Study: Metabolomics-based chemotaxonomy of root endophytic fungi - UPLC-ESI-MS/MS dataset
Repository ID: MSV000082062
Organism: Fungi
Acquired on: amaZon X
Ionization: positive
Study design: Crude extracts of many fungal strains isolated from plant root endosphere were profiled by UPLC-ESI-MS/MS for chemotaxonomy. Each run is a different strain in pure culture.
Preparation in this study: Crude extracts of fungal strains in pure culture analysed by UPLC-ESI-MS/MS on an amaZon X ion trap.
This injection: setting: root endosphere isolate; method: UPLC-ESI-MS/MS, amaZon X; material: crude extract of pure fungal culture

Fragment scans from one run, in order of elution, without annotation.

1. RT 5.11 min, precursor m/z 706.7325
366.1420;2.16 380.1935;3.68 398.1818;33.06 399.1385;10.27 560.2744;100.00 561.2758;39.21 562.2738;8.22 704.4176;6.32

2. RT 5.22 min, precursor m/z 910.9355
398.1463;91.06 399.2411;37.19 706.3997;29.47 707.3734;20.38 764.4525;100.00 765.4111;89.57 766.4274;40.23 767.3542;13.48 850.4177;18.66 851.3989;15.74

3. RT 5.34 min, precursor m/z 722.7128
412.1658;9.56 413.1494;5.04 574.2986;9.42 575.3182;9.78 576.2700;3.41 704.3712;29.44 705.3791;12.24 706.4290;5.92 718.6494;4.59 720.4159;100.00

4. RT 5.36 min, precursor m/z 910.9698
398.1251;55.28 707.4056;22.65 749.3970;24.63 750.3990;48.23 751.5260;22.73 764.4258;65.23 765.4249;64.45 850.5795;28.60 851.5189;32.59 908.5703;100.00

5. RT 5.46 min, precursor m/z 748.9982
398.1393;78.00 399.1529;26.46 588.2698;43.45 602.2763;100.00 603.3573;33.40 604.3541;20.78 688.3726;62.92 689.3256;28.61 732.3862;56.88 733.4115;25.40

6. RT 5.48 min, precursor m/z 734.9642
380.0866;13.53 398.1636;6.30 428.0941;12.48 588.2773;100.00 589.2736;46.29 590.2584;16.25 688.4493;9.76 706.4227;16.67 716.2856;10.93 717.3170;8.56

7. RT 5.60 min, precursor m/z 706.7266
366.1933;2.02 380.1371;4.85 398.1652;31.69 399.1857;10.19 560.2695;100.00 561.2481;41.38 562.2702;9.73 704.4225;5.70

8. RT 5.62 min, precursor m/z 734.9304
426.1055;25.15 560.2733;22.05 588.2695;100.00 589.2714;51.71 626.1820;24.84 648.2601;86.96 715.2611;31.05 716.3105;26.64 717.3385;41.36 718.3854;52.88

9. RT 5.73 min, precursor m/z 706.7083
380.1437;5.29 381.1424;3.02 398.1790;30.10 399.1464;7.06 560.2707;100.00 561.2371;35.38 562.2568;6.37 607.3265;6.19 704.4244;3.88

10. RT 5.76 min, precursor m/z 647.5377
557.2313;29.05 575.2507;10.34 585.2424;18.30 601.2502;13.98 603.2614;100.00 604.1777;27.12 611.2375;10.24 619.2814;13.59 629.2525;81.79 630.2288;29.17

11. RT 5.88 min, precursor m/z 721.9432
212.9882;31.01 268.8885;23.45 297.0667;15.82 377.1444;28.96 395.0917;39.89 413.0777;46.68 414.0594;14.66 703.3262;92.24 704.3874;100.00 705.3502;45.87

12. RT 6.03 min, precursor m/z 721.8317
395.1500;40.70 575.3412;20.86 576.2016;21.78 676.2905;35.69 690.3243;41.26 691.4839;21.15 703.2656;100.00 704.3055;69.78 705.1505;21.20 705.3606;25.27

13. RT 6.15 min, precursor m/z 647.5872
557.2551;25.88 558.2260;7.79 585.3028;15.49 601.3548;13.12 603.2634;100.00 604.2505;38.11 611.2570;8.31 619.2749;14.17 629.2875;65.82 630.2159;23.02

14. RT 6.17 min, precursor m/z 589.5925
181.0550;8.40 208.9864;25.20 267.9733;12.61 293.7795;5.53 321.3647;4.71 321.9942;100.00 323.0216;15.67 381.0386;24.58 393.0158;72.90 393.9983;10.71

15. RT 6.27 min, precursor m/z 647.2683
351.9645;13.53 377.8874;13.48 394.9781;14.60 557.2577;19.95 585.2001;16.67 601.3066;10.67 603.2203;100.00 604.2413;26.71 629.2482;58.79 630.2474;18.70

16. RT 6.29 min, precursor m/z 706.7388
380.1564;6.22 398.1677;31.42 399.1137;8.50 412.1077;48.29 413.0963;11.88 413.8959;24.44 414.1279;27.10 560.2747;100.00 561.2606;47.09 562.2965;12.25

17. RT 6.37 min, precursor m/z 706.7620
380.2201;4.78 398.1539;30.54 399.1997;12.11 412.1301;2.25 560.2599;100.00 561.2574;41.46 562.2727;8.84 563.2753;2.06 689.2762;2.38

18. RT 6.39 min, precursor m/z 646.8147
377.9197;12.44 394.9125;13.54 557.1927;33.84 585.1406;19.27 601.3379;21.63 603.2144;100.00 604.2397;33.64 628.1125;25.22 629.2348;94.19 630.3179;25.39

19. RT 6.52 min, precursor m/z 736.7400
392.1043;18.74 410.0934;79.05 411.1293;28.34 428.1224;100.00 429.0759;31.32 590.2363;93.31 591.2139;32.23 619.2285;16.11 718.1280;16.31 719.2901;15.86

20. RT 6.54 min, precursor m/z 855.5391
385.8425;33.13 599.9017;34.06 651.2493;33.57 669.4071;82.86 670.3883;35.32 708.4224;63.77 710.4312;77.40 712.4063;31.79 776.3594;35.06 837.3795;100.00

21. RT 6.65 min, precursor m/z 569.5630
352.9663;11.28 509.1439;100.00 510.1298;29.37 511.0133;2.17 511.2961;2.09

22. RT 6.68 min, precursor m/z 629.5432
387.0572;24.38 500.1744;50.63 501.1759;22.61 557.2277;100.00 558.2050;33.86 583.2493;24.16 585.2368;16.13 601.2933;87.21 602.2144;31.71 611.2629;33.74

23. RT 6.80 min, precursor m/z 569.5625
352.9469;12.79 368.0534;2.11 440.8972;2.26 496.7100;3.70 509.1346;100.00 510.0523;31.40 511.0375;6.76 523.0540;3.04 550.1166;10.89 551.0532;3.42

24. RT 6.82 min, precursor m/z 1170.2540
356.9515;22.42 470.0174;32.03 583.1732;23.08 796.4314;11.82 965.5806;28.52 983.5987;100.00 984.5552;56.64 985.6044;17.72 1151.6438;13.43 1152.6871;16.76

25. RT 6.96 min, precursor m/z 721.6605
359.0808;8.42 377.0858;22.28 378.0991;5.63 395.1020;27.61 413.0583;13.95 575.2117;5.90 685.3291;9.89 686.3462;6.46 703.3203;100.00 704.3121;40.48

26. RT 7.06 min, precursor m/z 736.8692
411.0524;32.59 412.0855;6.43 429.0733;54.74 430.0886;14.47 456.7485;6.49 591.2068;63.82 592.1763;12.81 718.3171;100.00 719.3201;57.28 720.3219;17.66

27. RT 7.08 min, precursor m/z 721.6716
377.0720;21.63 395.1463;29.57 413.0660;19.69 414.1549;9.38 579.0874;10.35 685.2714;20.20 702.0309;11.61 703.2982;100.00 704.2116;24.12 704.4819;12.48

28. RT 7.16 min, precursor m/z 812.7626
338.9250;6.09 344.0142;9.63 451.8376;2.90 580.2538;6.35 608.2955;32.52 609.3281;10.53 626.3293;100.00 627.2990;39.99 628.3109;8.67 794.4131;2.81

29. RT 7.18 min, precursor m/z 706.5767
380.0727;10.34 398.1171;34.94 399.1069;10.08 551.1975;5.50 560.2631;100.00 561.2156;33.96 687.2783;12.81 688.3792;12.98 689.2656;12.59 690.3179;10.58

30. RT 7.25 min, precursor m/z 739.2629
377.1011;36.77 395.0969;42.38 411.0703;17.20 413.0583;18.15 429.0558;35.86 431.0893;13.46 591.2183;11.76 703.3166;100.00 704.3284;42.87 721.3387;43.16

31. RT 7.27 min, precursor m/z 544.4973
305.8946;22.30 306.9288;36.94 307.9434;68.46 308.8940;10.71 455.9373;13.92 474.0291;39.75 475.0497;13.55 496.0925;12.88 526.0477;100.00 527.0608;37.45

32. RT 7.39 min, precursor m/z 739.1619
377.0983;12.02 395.1259;9.81 411.1034;14.97 429.1021;45.63 591.2188;16.50 703.3159;33.54 704.3424;8.44 719.3365;100.00 720.3625;38.65 721.3027;26.07

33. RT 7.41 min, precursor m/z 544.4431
238.2406;21.02 306.9036;20.35 307.8815;78.61 317.0357;19.90 325.9270;22.55 333.2803;25.49 354.0566;22.90 525.9997;100.00 527.1288;55.18 528.1605;20.19

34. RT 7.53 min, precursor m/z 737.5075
411.0307;33.79 411.1652;10.40 429.1288;100.00 430.1042;29.47 573.2094;15.26 591.2599;82.42 592.2272;18.42 718.3323;75.54 719.3147;30.10 720.1386;10.13

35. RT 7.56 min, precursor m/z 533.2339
280.9928;100.00 281.9518;13.07 397.1071;40.50 405.0506;20.80 472.0533;15.78 501.1765;13.92 514.1711;52.64 516.0608;31.20 531.0900;13.40 531.2245;9.81

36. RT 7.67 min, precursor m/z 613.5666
319.0001;100.00 354.0956;3.64 368.1129;3.97 407.0205;7.44 467.0962;6.90 485.0840;13.45 568.1838;14.88 569.2451;9.80 596.2038;19.53 597.2208;4.42

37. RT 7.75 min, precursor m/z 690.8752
246.9881;18.13 375.0994;12.67 426.0844;11.94 511.2152;12.29 654.2689;17.57 655.3553;10.63 656.3231;9.48 672.3197;100.00 673.2871;47.83 674.3091;12.40

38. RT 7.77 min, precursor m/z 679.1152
266.1502;12.02 350.9331;70.61 390.1278;10.30 428.1066;18.59 642.2133;18.19 659.2700;100.00 660.2980;98.05 661.2557;26.56 662.3166;10.54 677.2346;10.97

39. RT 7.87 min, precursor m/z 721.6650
212.9915;16.26 251.0470;18.35 307.0565;10.97 377.0513;19.08 395.1272;25.59 413.0498;29.13 436.9828;28.86 575.2360;25.71 703.3310;100.00 704.3363;41.09

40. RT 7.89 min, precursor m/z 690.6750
247.0126;18.73 317.1035;23.77 517.0729;100.00 535.1727;11.08 602.1193;12.01 670.3195;40.82 671.3196;78.22 672.3069;78.76 673.2900;53.66 674.3481;17.46

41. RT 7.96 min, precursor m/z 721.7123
402.7522;14.92 433.8359;14.06 508.3654;18.69 532.0522;18.36 556.2043;18.55 684.2870;31.52 702.2783;45.26 703.3464;60.84 704.2584;100.00 705.3422;52.59

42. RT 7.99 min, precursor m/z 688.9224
246.9824;42.41 317.0891;25.22 373.0533;11.05 442.0553;14.23 527.1813;24.95 528.1504;11.96 534.1874;9.90 670.3246;100.00 671.3007;56.79 672.2867;83.64

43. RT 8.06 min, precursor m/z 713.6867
545.1074;40.80 567.1902;65.23 569.1550;26.32 585.2521;73.24 586.2284;25.02 668.3030;79.69 669.2383;33.50 695.3066;52.34 696.2733;100.00 697.3434;45.00

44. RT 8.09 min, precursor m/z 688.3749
246.9533;29.37 317.0569;21.57 527.2029;30.22 528.1522;21.36 642.3245;23.07 654.3165;18.55 669.2390;22.86 670.3162;100.00 671.3284;70.51 672.3253;85.94

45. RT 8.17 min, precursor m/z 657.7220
214.0440;23.55 231.9948;37.70 426.0466;21.73 511.1370;45.41 512.1904;23.51 578.3572;32.35 622.1844;50.00 639.3130;77.64 640.2664;100.00 641.2609;50.63

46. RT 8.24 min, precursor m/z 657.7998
232.0094;40.50 283.0036;16.80 398.0999;20.65 426.0737;23.13 511.1510;45.12 531.0680;17.72 622.2958;22.09 639.3194;52.34 640.2980;100.00 641.2239;34.55

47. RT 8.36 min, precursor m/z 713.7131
567.2216;95.41 568.2699;31.47 585.3033;73.29 650.2769;37.87 668.3461;98.73 669.2803;48.56 678.2467;37.38 695.2949;96.14 696.2839;100.00 697.3364;35.45

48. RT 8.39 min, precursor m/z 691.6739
451.0239;7.67 469.0084;5.06 505.0894;4.90 631.3076;4.12 655.3391;9.75 656.3162;11.17 657.2029;4.05 672.4026;8.03 673.3392;100.00 674.2972;43.58

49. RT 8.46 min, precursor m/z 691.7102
303.1077;19.84 376.1475;14.03 505.0868;8.49 608.3416;13.21 656.2614;16.78 657.3541;14.48 672.3909;16.06 673.3315;100.00 674.3032;77.73 675.3514;32.06

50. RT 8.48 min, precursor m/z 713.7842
551.1774;13.29 569.1370;53.56 570.1146;16.32 630.3065;10.09 668.2773;10.33 669.2874;13.44 694.3620;100.00 695.3091;74.02 696.2972;59.62 697.3007;37.84

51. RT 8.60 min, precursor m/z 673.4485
247.0112;44.21 426.0923;22.77 511.2202;41.33 512.2338;17.92 517.1399;16.05 546.1239;25.20 636.2960;13.77 654.2759;100.00 655.3085;56.49 656.2926;45.65

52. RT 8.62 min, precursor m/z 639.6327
404.9850;14.92 493.1583;46.88 494.1191;17.03 511.1925;70.41 512.1701;24.73 594.2346;100.00 595.1993;43.80 596.2443;17.11 622.2302;89.50 623.3053;30.08

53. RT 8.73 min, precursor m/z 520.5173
183.9754;100.00 184.9691;6.78 502.1735;90.28 503.1888;24.41 504.1569;3.89

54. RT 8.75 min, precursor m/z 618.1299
214.0800;16.80 231.9655;45.07 261.1348;50.78 360.1035;14.36 386.0197;14.88 388.0970;34.74 599.2339;20.68 600.2271;100.00 601.2854;57.13 602.2392;60.74

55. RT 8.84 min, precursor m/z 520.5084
183.9737;100.00 184.9447;9.71 436.7735;3.22 443.0218;2.21 477.1085;8.11 478.0109;2.29 478.9587;3.64 502.1626;69.09 503.1706;25.20 504.1402;5.90

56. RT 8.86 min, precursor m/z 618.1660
232.0187;12.48 261.0820;20.96 386.1193;26.34 387.9477;10.35 471.1625;12.23 583.1893;19.65 599.2498;15.93 600.2085;100.00 601.2390;39.82 602.2042;16.26

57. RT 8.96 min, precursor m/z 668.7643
539.2177;3.71 555.0497;3.61 585.1623;3.84 606.2665;21.40 607.3188;7.61 624.2894;100.00 625.2694;38.06 626.2820;14.47 650.2899;18.12 651.2997;5.58

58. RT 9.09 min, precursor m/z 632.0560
231.9811;29.22 246.9597;36.11 261.1118;46.70 275.0707;36.91 386.1117;29.88 471.1376;36.06 478.1245;19.24 613.2681;18.52 614.2513;100.00 615.2812;29.57

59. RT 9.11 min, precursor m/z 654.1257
509.2413;29.83 511.1600;100.00 512.1884;32.32 513.1711;54.10 525.2087;29.49 527.1823;61.57 608.2827;53.08 610.2736;56.01 636.2771;38.21 638.2813;43.21

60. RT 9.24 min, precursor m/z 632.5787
213.9444;19.48 231.9646;28.39 246.9552;22.06 261.0129;19.37 274.9719;18.98 402.0986;17.86 586.1723;18.71 613.2939;26.88 614.2691;100.00 615.2907;28.27
